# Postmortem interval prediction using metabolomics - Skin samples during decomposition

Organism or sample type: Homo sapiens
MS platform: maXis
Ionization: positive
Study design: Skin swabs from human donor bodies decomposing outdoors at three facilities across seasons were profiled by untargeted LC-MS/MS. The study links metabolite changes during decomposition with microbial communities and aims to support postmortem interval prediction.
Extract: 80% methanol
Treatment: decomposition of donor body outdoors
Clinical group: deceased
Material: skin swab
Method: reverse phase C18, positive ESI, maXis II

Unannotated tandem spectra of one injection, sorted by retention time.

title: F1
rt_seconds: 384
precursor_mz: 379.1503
mz_values: [99.0457, 141.0931, 179.1969, 195.1030, 262.1028, 337.0990, 359.1758, 377.2578, 377.3098, 379.1448]
intensity_values: [58, 57, 64, 53, 52, 64, 52, 73, 76, 999]

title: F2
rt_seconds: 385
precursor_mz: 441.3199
mz_values: [99.0476, 121.0671, 133.0733, 177.1063, 221.1399, 315.1799, 333.1651, 413.1500, 421.3281, 441.3148]
intensity_values: [71, 97, 77, 147, 71, 365, 72, 76, 81, 999]

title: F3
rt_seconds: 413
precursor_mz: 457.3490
mz_values: [109.0972, 189.1539, 207.1753, 229.1504, 233.1279, 247.1701, 401.3492, 437.3347, 455.3247, 455.3560]
intensity_values: [405, 390, 999, 675, 266, 269, 278, 625, 712, 866]

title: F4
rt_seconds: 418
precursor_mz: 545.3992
mz_values: [133.0732, 233.0789, 337.1020, 346.1827, 465.3511, 542.5098, 543.3453, 543.3882, 543.4556, 545.3996]
intensity_values: [13, 22, 192, 13, 16, 20, 19, 51, 16, 999]

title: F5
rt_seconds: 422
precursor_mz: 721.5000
mz_values: [113.0983, 337.0996, 367.2501, 379.0646, 407.1723, 421.2403, 483.2548, 718.4739, 719.5083, 721.5042]
intensity_values: [60, 80, 45, 48, 57, 54, 56, 72, 96, 999]

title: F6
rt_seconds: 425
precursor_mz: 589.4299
mz_values: [200.1044, 214.0694, 231.1460, 249.1518, 409.3500, 430.3787, 587.2779, 587.3468, 587.4009, 589.4243]
intensity_values: [39, 40, 33, 34, 55, 47, 46, 42, 56, 999]

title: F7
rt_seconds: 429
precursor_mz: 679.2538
mz_values: [265.1351, 337.1021, 338.0924, 349.2695, 353.2665, 365.1334, 366.1399, 367.1393, 677.4766]
intensity_values: [43, 833, 81, 41, 181, 999, 167, 106, 281]

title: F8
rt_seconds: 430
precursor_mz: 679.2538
mz_values: [337.1024, 338.1049, 349.2671, 353.2659, 365.1353, 366.1380, 676.5004, 677.2133, 677.4418, 677.4795]
intensity_values: [581, 117, 114, 295, 999, 272, 42, 51, 92, 133]

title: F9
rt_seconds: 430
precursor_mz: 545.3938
mz_values: [153.0965, 215.1629, 273.1726, 277.2127, 305.2617, 337.1041, 338.1132, 525.3583, 527.3588, 543.3689]
intensity_values: [87, 87, 125, 88, 87, 999, 104, 91, 91, 240]

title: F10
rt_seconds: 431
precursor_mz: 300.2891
mz_values: [95.0850, 99.0718, 100.0759, 114.0961, 135.1205, 184.1733, 211.9637, 264.2875, 282.2326, 282.2743]
intensity_values: [391, 307, 429, 352, 320, 314, 359, 397, 416, 999]

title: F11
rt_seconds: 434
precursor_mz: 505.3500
mz_values: [101.0650, 107.0852, 131.0878, 147.1165, 445.3671, 485.0635, 502.3785, 503.2628, 503.3916, 505.3527]
intensity_values: [40, 51, 31, 40, 30, 33, 57, 31, 52, 999]

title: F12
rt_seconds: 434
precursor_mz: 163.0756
mz_values: [105.0323, 163.0726]
intensity_values: [876, 999]

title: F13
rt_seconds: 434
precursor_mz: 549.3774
mz_values: [143.1069, 233.0834, 243.1206, 249.1607, 337.1069, 338.1074, 546.4049, 547.3613, 547.4049, 549.3765]
intensity_values: [27, 35, 39, 29, 264, 47, 50, 129, 49, 999]

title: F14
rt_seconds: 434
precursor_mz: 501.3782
mz_values: [121.0608, 190.1126, 231.0147, 261.0987, 275.1522, 289.2511, 315.1750, 483.3473, 499.3680, 501.3724]
intensity_values: [71, 83, 78, 131, 62, 112, 90, 119, 676, 999]

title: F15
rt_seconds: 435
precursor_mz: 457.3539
mz_values: [107.0863, 396.3766, 413.3848, 414.3558, 414.3802, 421.3526, 437.3067, 437.3597, 439.3492, 455.3529]
intensity_values: [91, 128, 96, 92, 135, 183, 169, 105, 264, 999]

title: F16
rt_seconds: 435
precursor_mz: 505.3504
mz_values: [101.0547, 199.0845, 220.0960, 277.1899, 337.1074, 443.3473, 502.3807, 503.3402, 503.3672, 505.3500]
intensity_values: [23, 29, 24, 25, 24, 27, 59, 56, 61, 999]

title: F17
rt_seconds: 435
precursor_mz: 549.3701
mz_values: [131.0718, 175.0510, 261.1090, 337.0678, 337.1045, 338.1165, 339.1158, 546.3924, 547.2909, 547.3641]
intensity_values: [114, 102, 100, 336, 999, 186, 163, 344, 115, 361]

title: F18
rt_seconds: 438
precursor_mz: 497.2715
mz_values: [237.1576, 261.0935, 337.0912, 365.1841, 385.1546, 441.2065, 442.2083, 495.2552, 495.3596, 497.2733]
intensity_values: [31, 29, 38, 52, 69, 200, 46, 278, 45, 999]

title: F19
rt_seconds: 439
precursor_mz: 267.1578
mz_values: [131.1176, 188.9889, 193.1113, 205.1311, 211.0702, 224.9713, 262.7219, 267.1538]
intensity_values: [66, 114, 105, 126, 78, 134, 39, 999]

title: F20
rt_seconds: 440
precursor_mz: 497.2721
mz_values: [135.1064, 261.1080, 337.1050, 365.1907, 385.1558, 393.1841, 441.1638, 441.2086, 495.2617, 497.2758]
intensity_values: [108, 171, 115, 301, 128, 187, 108, 261, 644, 999]

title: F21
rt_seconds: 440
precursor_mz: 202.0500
mz_values: [87.0272, 165.0573, 202.0493]
intensity_values: [86, 125, 999]

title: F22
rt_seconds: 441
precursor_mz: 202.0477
mz_values: [87.0311, 155.0648, 202.0488]
intensity_values: [158, 193, 999]

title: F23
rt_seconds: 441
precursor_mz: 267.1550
mz_values: [83.0839, 165.0323, 173.1059, 222.1300, 243.0110, 248.2547, 249.1418, 265.1460, 267.1542]
intensity_values: [117, 121, 127, 117, 91, 153, 95, 86, 999]

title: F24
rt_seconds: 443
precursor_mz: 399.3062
mz_values: [113.1302, 123.1119, 179.1451, 181.1176, 255.0688, 379.3375, 396.3430, 397.2984, 397.3382, 399.3093]
intensity_values: [51, 65, 60, 63, 58, 58, 64, 92, 59, 999]

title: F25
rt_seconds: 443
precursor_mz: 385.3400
mz_values: [129.0330, 159.1031, 161.1259, 225.2401, 264.9214, 323.2697, 367.3416, 368.3343, 383.2793, 385.3346]
intensity_values: [202, 254, 288, 284, 221, 210, 999, 370, 943, 528]

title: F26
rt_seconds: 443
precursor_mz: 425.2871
mz_values: [121.1051, 141.0555, 180.9921, 231.1996, 237.0387, 386.3185, 392.2727, 423.2356, 423.3694, 425.2867]
intensity_values: [20, 22, 19, 22, 19, 19, 22, 34, 18, 999]

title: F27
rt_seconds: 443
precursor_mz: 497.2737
mz_values: [203.1451, 261.1173, 277.2122, 295.2179, 295.2311, 385.1346, 441.2060, 477.3385, 495.3371, 497.2710]
intensity_values: [59, 75, 77, 78, 89, 124, 133, 63, 97, 999]

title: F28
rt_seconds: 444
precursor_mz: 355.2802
mz_values: [95.0842, 189.1156, 197.0644, 201.8604, 245.2282, 295.3065, 331.2889, 335.2370, 353.2438, 355.2787]
intensity_values: [136, 108, 132, 106, 104, 118, 144, 106, 150, 999]

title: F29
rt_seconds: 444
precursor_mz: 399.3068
mz_values: [99.0859, 145.0912, 173.1339, 183.1255, 251.1355, 337.3386, 349.3520, 380.3492, 397.2782, 399.3069]
intensity_values: [68, 62, 60, 87, 66, 66, 59, 67, 134, 999]

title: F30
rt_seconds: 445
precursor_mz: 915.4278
mz_values: [259.0378, 315.0918, 499.2246, 601.3111, 602.3137, 603.3155]
intensity_values: [72, 160, 54, 999, 349, 77]

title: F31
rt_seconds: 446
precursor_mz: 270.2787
mz_values: [129.1124, 163.1571, 171.1407, 172.1216, 173.1310, 178.1578, 195.1699, 229.2052, 243.0817, 251.2267]
intensity_values: [352, 481, 280, 330, 417, 438, 374, 431, 402, 999]

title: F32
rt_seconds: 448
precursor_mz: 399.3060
mz_values: [201.1627, 240.1808, 271.1569, 286.1134, 324.2621, 379.3238, 397.1987, 397.2759, 397.3080, 399.3092]
intensity_values: [99, 68, 94, 71, 77, 73, 76, 91, 200, 999]

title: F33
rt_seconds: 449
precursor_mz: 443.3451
mz_values: [121.1049, 123.1141, 175.1483, 193.1506, 201.1572, 203.1819, 205.1861, 299.2548, 327.2665, 441.3267]
intensity_values: [382, 514, 382, 368, 386, 555, 378, 441, 389, 999]

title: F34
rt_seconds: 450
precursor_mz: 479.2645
mz_values: [99.0590, 177.1440, 201.1308, 202.1656, 413.3422, 423.1916, 443.3451, 476.3839, 477.2803, 479.2635]
intensity_values: [128, 126, 126, 153, 132, 124, 184, 138, 120, 999]

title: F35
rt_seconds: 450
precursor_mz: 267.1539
mz_values: [143.1182, 249.1405, 251.2027, 251.2228, 267.1549]
intensity_values: [94, 112, 99, 119, 999]

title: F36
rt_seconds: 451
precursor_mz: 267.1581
mz_values: [107.0864, 111.0783, 212.8069, 265.2500, 267.1554]
intensity_values: [97, 99, 103, 92, 999]

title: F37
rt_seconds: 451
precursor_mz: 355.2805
mz_values: [117.0765, 159.1158, 182.1116, 191.1667, 275.2487, 295.2802, 331.2935, 353.1268, 353.2541, 355.2762]
intensity_values: [243, 99, 77, 77, 86, 97, 126, 101, 111, 999]

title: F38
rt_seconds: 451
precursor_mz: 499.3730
mz_values: [97.0688, 115.0740, 140.0503, 261.1102, 381.2749, 483.3902, 497.2598, 497.2828, 497.3590, 499.3661]
intensity_values: [183, 178, 155, 271, 250, 165, 168, 157, 999, 749]

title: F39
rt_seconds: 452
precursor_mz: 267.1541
mz_values: [171.1297, 251.2292]
intensity_values: [999, 822]

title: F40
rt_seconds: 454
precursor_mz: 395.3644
mz_values: [97.0981, 137.1348, 144.0863, 159.0824, 227.1144, 275.2796, 285.2522, 329.2837, 367.2025, 380.3130]
intensity_values: [247, 183, 186, 239, 215, 207, 229, 242, 332, 999]

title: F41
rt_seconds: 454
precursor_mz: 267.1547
mz_values: [135.0840, 191.1254]
intensity_values: [349, 999]

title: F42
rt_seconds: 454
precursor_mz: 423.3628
mz_values: [121.1031, 180.9881, 187.1535, 217.1894, 227.1778, 255.1783, 283.1537, 405.3302, 406.3245, 421.2943]
intensity_values: [486, 624, 999, 557, 723, 436, 436, 458, 563, 580]

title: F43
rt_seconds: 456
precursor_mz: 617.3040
mz_values: [259.0313, 269.1328, 315.1075, 337.1088, 357.2395, 431.2534, 561.2321, 615.3817, 615.4318, 617.3031]
intensity_values: [105, 130, 144, 125, 106, 109, 129, 120, 383, 999]

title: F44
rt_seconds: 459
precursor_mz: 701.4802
mz_values: [227.1405, 261.1117, 277.1259, 337.1191, 339.8812, 348.0442, 395.2762, 687.4901, 699.4391, 701.4806]
intensity_values: [67, 76, 65, 58, 67, 58, 58, 67, 58, 999]

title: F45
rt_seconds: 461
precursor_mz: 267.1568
mz_values: [121.1088, 223.1169, 249.1452, 250.1582, 251.1861, 265.1518, 265.2231]
intensity_values: [552, 552, 786, 627, 510, 999, 393]

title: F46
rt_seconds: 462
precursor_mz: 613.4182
mz_values: [170.1237, 177.1071, 213.1191, 321.1528, 357.2498, 409.2997, 438.3055, 480.2709, 610.4310, 611.3960]
intensity_values: [269, 356, 352, 282, 421, 352, 300, 321, 339, 999]

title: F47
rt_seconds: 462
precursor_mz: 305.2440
mz_values: [121.0910, 145.0848, 146.0863, 189.1083, 201.1303, 305.2403]
intensity_values: [190, 127, 122, 159, 92, 999]

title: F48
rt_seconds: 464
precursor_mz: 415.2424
mz_values: [89.0615, 99.0736, 163.1440, 203.1650, 309.2843, 310.2826, 399.3273, 413.3303, 413.3820, 415.2440]
intensity_values: [58, 51, 53, 63, 128, 55, 81, 72, 118, 999]

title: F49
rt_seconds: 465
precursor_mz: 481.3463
mz_values: [93.0625, 197.1351, 221.1635, 232.2056, 325.1945, 420.3100, 430.3612, 478.3710, 479.3083, 479.4056]
intensity_values: [652, 999, 799, 768, 663, 620, 789, 778, 631, 610]

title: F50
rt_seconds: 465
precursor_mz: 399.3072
mz_values: [97.0334, 97.0633, 107.0885, 115.0786, 187.1447, 264.2477, 339.1063, 397.3008, 397.3256, 399.3052]
intensity_values: [63, 133, 58, 140, 68, 53, 54, 62, 83, 999]

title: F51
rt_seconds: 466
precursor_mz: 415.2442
mz_values: [95.0623, 107.0481, 121.0916, 254.2292, 309.2723, 399.3276, 400.3376, 413.2862, 413.3335, 415.2437]
intensity_values: [182, 124, 135, 124, 158, 170, 122, 155, 143, 999]

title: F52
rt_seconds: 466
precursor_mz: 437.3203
mz_values: [151.1503, 157.1002, 185.1332, 255.1988, 311.2779, 312.2719, 320.2032, 391.2660, 435.2665, 437.3148]
intensity_values: [148, 112, 114, 122, 141, 129, 158, 105, 223, 999]

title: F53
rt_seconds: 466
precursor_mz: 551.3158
mz_values: [140.0631, 449.2506, 451.2598, 477.2314, 478.2407, 549.2892, 549.3281, 549.3785, 549.4964, 551.3195]
intensity_values: [44, 46, 73, 70, 61, 65, 82, 100, 49, 999]

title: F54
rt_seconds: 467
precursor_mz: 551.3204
mz_values: [160.1145, 233.1344, 338.1021, 399.3052, 449.2543, 451.2691, 477.2352, 495.2531, 549.3788, 551.3127]
intensity_values: [37, 37, 43, 41, 97, 47, 87, 97, 83, 999]

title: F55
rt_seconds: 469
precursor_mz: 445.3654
mz_values: [161.0944, 177.1691, 191.1132, 381.3627, 389.1756, 425.3448, 427.3612, 443.3179, 443.3468, 445.3608]
intensity_values: [217, 217, 249, 240, 229, 243, 281, 721, 999, 536]

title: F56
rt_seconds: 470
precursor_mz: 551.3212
mz_values: [225.1269, 449.2257, 451.2811, 495.2500, 497.2251, 505.4498, 531.3976, 549.3057, 549.3807, 551.3185]
intensity_values: [25, 33, 32, 35, 26, 25, 28, 50, 54, 999]

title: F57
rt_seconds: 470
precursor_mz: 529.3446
mz_values: [223.0600, 245.1449, 251.0529, 266.2597, 269.0544, 325.1255, 339.2653, 381.1883, 382.1947, 527.3754]
intensity_values: [235, 270, 801, 218, 561, 999, 229, 616, 220, 322]

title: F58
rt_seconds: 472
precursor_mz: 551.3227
mz_values: [95.0882, 128.1546, 134.0791, 269.1463, 446.7632, 451.2688, 533.3957, 549.2864, 549.3690, 551.3156]
intensity_values: [141, 147, 141, 147, 155, 183, 161, 417, 526, 999]

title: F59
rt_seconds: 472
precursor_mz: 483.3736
mz_values: [155.1186, 169.0450, 269.2137, 305.2833, 422.3699, 462.3749, 465.3858, 481.1571, 481.3183, 481.3673]
intensity_values: [281, 165, 212, 197, 165, 169, 162, 169, 278, 999]

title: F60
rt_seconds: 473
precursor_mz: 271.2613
mz_values: [103.0777, 106.9096, 111.1073, 187.1738, 201.1877, 271.2584]
intensity_values: [109, 52, 86, 60, 54, 999]

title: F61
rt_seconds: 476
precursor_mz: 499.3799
mz_values: [107.0805, 134.0919, 208.1042, 233.0769, 285.2122, 482.3922, 496.3364, 497.2394, 497.3646, 499.3788]
intensity_values: [52, 46, 42, 43, 48, 45, 40, 44, 163, 999]

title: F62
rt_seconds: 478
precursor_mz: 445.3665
mz_values: [185.1362, 211.1475, 247.2351, 251.1878, 343.2686, 389.1762, 425.3297, 426.3403, 427.3459, 443.3289]
intensity_values: [381, 346, 327, 525, 319, 599, 327, 362, 941, 999]

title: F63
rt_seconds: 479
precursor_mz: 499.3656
mz_values: [125.0969, 130.1304, 163.0662, 183.0103, 189.1253, 257.0263, 261.0967, 496.3916, 497.3588, 497.3899]
intensity_values: [285, 263, 315, 280, 272, 359, 237, 298, 999, 823]

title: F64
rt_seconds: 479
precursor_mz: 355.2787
mz_values: [109.0977, 120.0509, 145.0698, 180.1761, 300.2560, 314.3050, 331.2587, 331.2962, 353.2427, 355.2782]
intensity_values: [319, 182, 161, 149, 191, 149, 146, 179, 182, 999]

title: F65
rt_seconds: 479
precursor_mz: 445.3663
mz_values: [139.0945, 177.1623, 247.2005, 252.1761, 256.1808, 321.2712, 425.3185, 425.3818, 427.3607, 443.3378]
intensity_values: [254, 300, 289, 254, 277, 293, 480, 258, 285, 999]

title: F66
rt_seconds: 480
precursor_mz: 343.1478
mz_values: [96.0920, 105.0236, 149.1366, 163.0729, 179.1658, 181.2028, 195.0417, 222.1364, 341.0523, 341.2151]
intensity_values: [232, 114, 141, 999, 209, 183, 134, 109, 223, 121]

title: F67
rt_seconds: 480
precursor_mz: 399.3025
mz_values: [83.0432, 135.0887, 175.1514, 189.1703, 245.2396, 262.2721, 337.0870, 397.2454, 397.3083, 397.3722]
intensity_values: [999, 644, 592, 920, 592, 934, 539, 710, 854, 789]

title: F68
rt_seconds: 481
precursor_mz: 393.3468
mz_values: [97.1021, 131.0867, 133.1042, 157.1010, 159.0948, 211.1534, 225.1553, 255.1721, 255.2166, 295.2374]
intensity_values: [867, 688, 688, 820, 782, 895, 707, 651, 999, 980]

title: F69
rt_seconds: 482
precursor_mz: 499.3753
mz_values: [355.2692, 459.2817, 459.3230, 460.2545, 460.3269, 461.3354, 479.3854, 484.3571, 497.3597, 499.3777]
intensity_values: [70, 83, 725, 58, 140, 53, 59, 55, 147, 999]

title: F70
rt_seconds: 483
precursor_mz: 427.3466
mz_values: [95.0869, 125.0621, 137.1295, 148.1159, 381.3389, 387.2744, 407.3310, 409.3467, 425.3383, 427.3404]
intensity_values: [197, 492, 307, 218, 227, 197, 358, 415, 999, 617]

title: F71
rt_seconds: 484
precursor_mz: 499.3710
mz_values: [177.0843, 213.0622, 351.2679, 451.2503, 459.2727, 459.3196, 460.3221, 497.3491, 497.3846, 499.3746]
intensity_values: [111, 111, 105, 97, 135, 497, 350, 151, 239, 999]

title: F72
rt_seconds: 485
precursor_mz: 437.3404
mz_values: [155.0464, 161.1306, 177.1063, 177.1270, 185.1229, 209.1129, 364.2845, 417.1940, 435.3808, 437.3383]
intensity_values: [93, 77, 59, 77, 65, 63, 69, 72, 70, 999]

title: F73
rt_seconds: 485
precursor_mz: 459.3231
mz_values: [95.0897, 243.2077, 255.2141, 411.3644, 439.3660, 441.3364, 457.2752, 457.3000, 457.3582, 459.3207]
intensity_values: [241, 169, 131, 126, 217, 169, 123, 149, 345, 999]

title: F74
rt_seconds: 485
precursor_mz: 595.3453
mz_values: [135.0861, 197.0500, 289.2660, 307.1519, 309.2879, 326.1857, 403.3392, 421.3327, 539.2473, 592.3896]
intensity_values: [879, 640, 640, 673, 619, 630, 858, 760, 999, 847]

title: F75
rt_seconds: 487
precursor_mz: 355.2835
mz_values: [109.1027, 195.0895, 241.1915, 331.3053, 333.3220, 337.2155, 349.3210, 353.2667, 353.3140, 355.2787]
intensity_values: [147, 116, 95, 161, 93, 123, 133, 133, 263, 999]

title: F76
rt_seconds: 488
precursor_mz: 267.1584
mz_values: [83.0817, 95.0865, 109.0989, 111.1139, 127.1317, 137.1367, 161.1227, 184.0901, 249.1248, 249.2513]
intensity_values: [657, 397, 711, 985, 821, 889, 999, 670, 575, 602]

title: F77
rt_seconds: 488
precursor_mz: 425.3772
mz_values: [163.1346, 177.1695, 189.1642, 205.1947, 217.1926, 231.2145, 271.2418, 407.3668, 423.3195, 423.3588]
intensity_values: [502, 580, 564, 592, 519, 608, 987, 603, 619, 999]

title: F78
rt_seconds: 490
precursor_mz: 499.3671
mz_values: [133.0837, 184.0506, 238.1524, 254.1511, 301.1880, 311.1487, 379.3115, 444.3796, 462.4109, 497.3871]
intensity_values: [572, 530, 538, 470, 350, 393, 470, 359, 359, 999]

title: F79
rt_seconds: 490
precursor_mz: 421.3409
mz_values: [109.1018, 136.1175, 173.1090, 179.1927, 187.1516, 205.1609, 215.1393, 243.2112, 301.2235, 352.2723]
intensity_values: [633, 740, 607, 580, 473, 714, 446, 999, 490, 580]

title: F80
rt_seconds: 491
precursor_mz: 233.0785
mz_values: [151.0862, 233.0778]
intensity_values: [141, 999]

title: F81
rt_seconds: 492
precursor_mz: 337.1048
mz_values: [109.0997, 337.1024]
intensity_values: [24, 999]

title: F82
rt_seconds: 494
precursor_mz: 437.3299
mz_values: [95.0504, 153.0998, 163.0775, 201.1583, 233.1429, 233.2304, 247.1691, 276.2361, 338.2747, 435.3475]
intensity_values: [565, 573, 999, 573, 660, 513, 521, 530, 625, 608]

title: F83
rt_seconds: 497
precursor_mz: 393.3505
mz_values: [82.0707, 83.0883, 146.1022, 157.0968, 158.1056, 227.1558, 253.1896, 295.2213, 309.2465, 313.2504]
intensity_values: [489, 422, 462, 720, 401, 374, 707, 544, 999, 476]

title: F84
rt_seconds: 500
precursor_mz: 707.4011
mz_values: [115.0801, 117.0861, 175.1269, 233.1749, 291.2084, 349.0791, 365.1220, 365.1561, 651.3267, 707.3948]
intensity_values: [289, 749, 440, 414, 182, 182, 193, 261, 184, 999]

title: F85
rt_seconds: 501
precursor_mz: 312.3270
mz_values: [95.0882, 149.0669, 169.1215, 228.2255, 241.2074, 275.2902, 284.2839, 295.2964, 310.7340, 312.3273]
intensity_values: [31, 23, 18, 16, 16, 32, 20, 21, 12, 999]

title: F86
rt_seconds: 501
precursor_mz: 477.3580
mz_values: [95.0846, 113.0994, 122.1023, 183.1311, 425.3778, 443.3936, 444.3602, 475.3373, 475.4040, 477.3575]
intensity_values: [143, 64, 94, 83, 64, 214, 75, 141, 67, 999]

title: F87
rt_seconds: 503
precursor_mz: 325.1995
mz_values: [95.0830, 99.1039, 109.1023, 167.1299, 181.1547, 213.1765, 233.2064, 289.2735, 307.2889, 325.2006]
intensity_values: [148, 107, 141, 120, 107, 83, 68, 128, 83, 999]

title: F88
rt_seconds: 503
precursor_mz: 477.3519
mz_values: [106.0537, 163.1179, 165.1113, 273.2634, 361.1968, 373.3133, 426.3844, 437.3326, 443.4001, 475.3391]
intensity_values: [999, 654, 846, 640, 602, 692, 602, 640, 730, 717]

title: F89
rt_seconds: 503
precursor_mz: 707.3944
mz_values: [108.0899, 115.0765, 233.1768, 287.0390, 316.0298, 333.0315, 551.2787, 613.3400, 651.3374, 707.4017]
intensity_values: [51, 64, 51, 62, 57, 89, 53, 51, 72, 999]

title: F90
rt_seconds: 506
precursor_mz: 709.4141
mz_values: [365.1254, 366.1463, 577.2559, 597.2941, 651.3134, 653.3611, 654.3513, 707.2504, 707.3988, 709.4122]
intensity_values: [34, 25, 29, 46, 30, 56, 44, 28, 362, 999]

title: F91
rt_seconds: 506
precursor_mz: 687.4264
mz_values: [177.0149, 179.0263, 251.0084, 297.0217, 298.0214, 315.0340, 371.0943, 427.1505, 483.2245, 613.3607]
intensity_values: [301, 320, 301, 999, 246, 598, 385, 340, 515, 406]

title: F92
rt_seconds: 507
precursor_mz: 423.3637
mz_values: [107.0916, 177.1563, 180.9932, 231.2191, 245.2112, 269.2226, 291.2126, 313.2569, 327.2711, 421.2979]
intensity_values: [376, 510, 526, 445, 392, 800, 370, 451, 999, 413]

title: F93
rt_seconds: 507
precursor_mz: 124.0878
mz_values: [93.0735, 124.0888]
intensity_values: [127, 999]

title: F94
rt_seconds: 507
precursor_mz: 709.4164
mz_values: [233.1657, 251.1216, 291.2144, 365.1295, 607.3336, 707.2391, 707.4047, 707.4607, 707.4929, 709.4099]
intensity_values: [224, 140, 142, 293, 252, 153, 494, 649, 449, 999]

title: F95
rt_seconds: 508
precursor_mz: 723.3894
mz_values: [465.2000, 537.1949, 555.2077, 611.2680, 667.2874, 667.3242, 668.3445, 721.4991, 721.5506, 723.3915]
intensity_values: [71, 89, 61, 98, 66, 109, 65, 100, 66, 999]

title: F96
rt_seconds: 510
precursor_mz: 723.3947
mz_values: [165.1246, 213.1146, 271.1462, 409.3389, 611.2542, 703.5557, 720.5108, 721.4554, 721.5587, 723.3890]
intensity_values: [134, 161, 138, 144, 136, 178, 263, 219, 234, 999]

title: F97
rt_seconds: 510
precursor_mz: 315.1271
mz_values: [105.0314, 148.9980, 149.0632, 150.0718, 151.0320, 173.0962, 254.0480, 295.1518, 298.2480, 313.3481]
intensity_values: [156, 106, 999, 108, 110, 98, 118, 142, 130, 240]

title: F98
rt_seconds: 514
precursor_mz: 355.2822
mz_values: [111.0696, 195.1301, 241.2085, 297.2605, 315.1269, 321.2480, 339.3592, 353.3331]
intensity_values: [616, 783, 733, 516, 999, 283, 566, 516]

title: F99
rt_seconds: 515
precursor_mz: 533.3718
mz_values: [149.1302, 165.0966, 175.1107, 285.2496, 299.2336, 419.3320, 512.4799, 514.3925, 531.3867, 533.3715]
intensity_values: [103, 103, 245, 110, 131, 103, 139, 106, 568, 999]

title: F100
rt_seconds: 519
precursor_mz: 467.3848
mz_values: [101.0625, 111.1206, 127.0703, 133.0739, 221.1949, 449.3895, 451.3271, 465.3311, 465.3687, 467.3800]
intensity_values: [49, 69, 58, 50, 45, 63, 70, 72, 218, 999]

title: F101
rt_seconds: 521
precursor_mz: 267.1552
mz_values: [249.1287, 250.1439, 267.1548]
intensity_values: [113, 164, 999]

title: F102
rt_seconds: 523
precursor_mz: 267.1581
mz_values: [181.0324, 227.2064, 248.1817, 267.1550]
intensity_values: [126, 119, 105, 999]

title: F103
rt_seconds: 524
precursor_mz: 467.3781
mz_values: [89.0611, 95.0448, 111.0449, 129.0814, 165.1285, 193.1187, 239.2448, 465.2410, 465.3392, 465.3714]
intensity_values: [238, 226, 222, 207, 264, 999, 253, 234, 226, 494]

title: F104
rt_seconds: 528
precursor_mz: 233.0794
mz_values: [108.8936, 233.0789]
intensity_values: [126, 999]

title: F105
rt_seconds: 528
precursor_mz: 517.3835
mz_values: [195.1319, 196.1398, 221.1544, 233.0748, 233.1143, 234.1061, 235.1270, 236.1176, 261.1590, 515.3834]
intensity_values: [123, 99, 95, 153, 999, 187, 333, 118, 107, 159]

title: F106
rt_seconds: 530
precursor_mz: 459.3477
mz_values: [95.0880, 164.1532, 185.1362, 235.0638, 257.2219, 260.2159, 359.3202, 438.3594, 443.2337, 459.3440]
intensity_values: [108, 72, 69, 56, 53, 57, 59, 57, 59, 999]

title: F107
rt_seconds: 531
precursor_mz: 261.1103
mz_values: [161.0356, 225.1526, 255.0624, 261.1124]
intensity_values: [39, 85, 52, 999]

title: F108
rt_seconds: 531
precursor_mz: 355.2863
mz_values: [97.1055, 111.1142, 145.1017, 222.0614, 301.2470, 310.3101, 319.2988, 353.3234]
intensity_values: [573, 704, 737, 508, 508, 999, 737, 589]

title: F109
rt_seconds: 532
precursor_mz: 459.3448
mz_values: [153.1408, 156.1095, 203.1436, 239.1821, 349.3571, 377.2934, 441.3502, 457.1812, 457.3593, 459.3405]
intensity_values: [143, 149, 198, 155, 143, 143, 143, 143, 155, 999]

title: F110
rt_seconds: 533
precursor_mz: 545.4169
mz_values: [105.0776, 231.0357, 233.0860, 241.1226, 261.1448, 262.1232, 262.1573, 389.2476, 501.3872, 545.4131]
intensity_values: [44, 46, 44, 59, 393, 60, 62, 64, 41, 999]

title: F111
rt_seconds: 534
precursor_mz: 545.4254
mz_values: [117.0985, 167.0685, 233.1019, 243.1674, 261.1465, 262.1360, 338.1043, 451.4061, 542.4186, 545.4180]
intensity_values: [112, 102, 98, 99, 836, 165, 106, 94, 110, 999]

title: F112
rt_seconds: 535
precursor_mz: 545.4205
mz_values: [137.0972, 233.1534, 261.1468, 262.1590, 263.1658, 289.1727, 301.2139, 362.2981, 542.4547, 545.4213]
intensity_values: [76, 79, 676, 83, 69, 75, 89, 68, 71, 999]

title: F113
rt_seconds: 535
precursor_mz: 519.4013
mz_values: [95.0526, 167.1135, 177.0941, 179.0961, 231.1095, 235.1287, 237.1419, 242.2510, 517.3610, 519.4069]
intensity_values: [174, 141, 154, 159, 166, 702, 223, 159, 172, 999]

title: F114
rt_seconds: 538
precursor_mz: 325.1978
mz_values: [151.1146, 265.2593, 267.1140, 269.0691, 269.1423, 284.2948, 306.0130, 307.2362, 323.2827, 325.1970]
intensity_values: [69, 69, 59, 69, 156, 66, 57, 110, 78, 999]

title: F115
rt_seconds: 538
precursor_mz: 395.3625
mz_values: [133.0993, 157.0652, 159.1043, 270.1740, 285.2538, 297.2360, 377.3320, 393.2113, 393.3195, 395.3659]
intensity_values: [270, 163, 196, 198, 186, 158, 183, 186, 417, 999]

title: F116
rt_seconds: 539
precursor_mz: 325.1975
mz_values: [138.0070, 252.1913, 267.1768, 269.1285, 323.2022, 325.2008]
intensity_values: [86, 44, 70, 42, 143, 999]

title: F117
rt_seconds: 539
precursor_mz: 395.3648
mz_values: [81.0686, 95.0889, 157.0825, 159.1180, 199.1424, 253.1646, 255.2217, 268.1827, 393.3062, 395.3626]
intensity_values: [177, 118, 120, 254, 160, 148, 188, 218, 382, 999]

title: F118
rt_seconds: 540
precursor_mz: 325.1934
mz_values: [219.0707, 272.2106, 307.1780, 323.1976, 325.1969]
intensity_values: [99, 77, 128, 35, 999]
